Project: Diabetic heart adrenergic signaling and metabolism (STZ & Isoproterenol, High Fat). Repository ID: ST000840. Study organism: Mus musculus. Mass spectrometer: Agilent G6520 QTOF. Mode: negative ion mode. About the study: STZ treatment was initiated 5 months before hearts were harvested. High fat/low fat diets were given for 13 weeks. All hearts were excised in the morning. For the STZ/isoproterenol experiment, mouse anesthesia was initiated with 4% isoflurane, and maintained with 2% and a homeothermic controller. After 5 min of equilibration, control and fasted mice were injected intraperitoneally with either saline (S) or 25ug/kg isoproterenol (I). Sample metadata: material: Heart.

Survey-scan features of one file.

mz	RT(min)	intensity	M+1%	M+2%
329.270	33.13	1.2e3	-	-
261.042	33.13	6.4e2	-	-
265.013	33.17	1.1e3	-	-
265.131	33.17	7.6e2	-	-
157.112	33.18	8.1e2	-	-
396.842	33.18	7.9e2	-	-
466.108	33.18	6.5e2	-	-
828.959	33.22	8.2e2	-	-
311.892	33.22	6.5e2	-	-
380.957	33.23	8.3e2	-	-
329.077	33.23	6.9e2	-	-
284.253	33.23	6.9e2	-	-
120.026	33.25	7.4e2	-	-
130.984	33.27	8.2e2	-	-
155.936	33.27	7.5e2	-	-
389.290	33.28	1.1e3	-	-
234.985	33.28	8.8e2	-	-
314.890	33.32	8.4e2	-	-
444.114	33.32	6.5e2	-	-
292.875	33.33	8.2e2	-	-
280.968	33.33	7.3e2	-	-
487.255	33.33	7.1e2	-	-
302.911	33.35	7.0e2	-	-
120.029	33.36	9.1e2	-	-
171.126	33.36	6.9e2	-	-
209.052	33.38	7.3e2	-	-
176.889	33.41	1.2e3	-	-
327.010	33.41	1.1e3	-	-
519.086	33.43	7.5e2	-	-
159.879	33.43	6.5e2	-	-
389.289	33.46	9.3e2	-	-
339.016	33.48	7.4e2	-	-
638.181	33.48	7.2e2	-	-
173.946	33.50	1.0e3	-	-
407.139	33.50	7.4e2	-	-
274.038	33.51	9.9e2	-	-
318.130	33.51	8.6e2	-	-
174.049	33.53	1.1e3	-	-
389.285	33.55	8.3e2	-	-
227.186	33.56	8.0e2	-	-
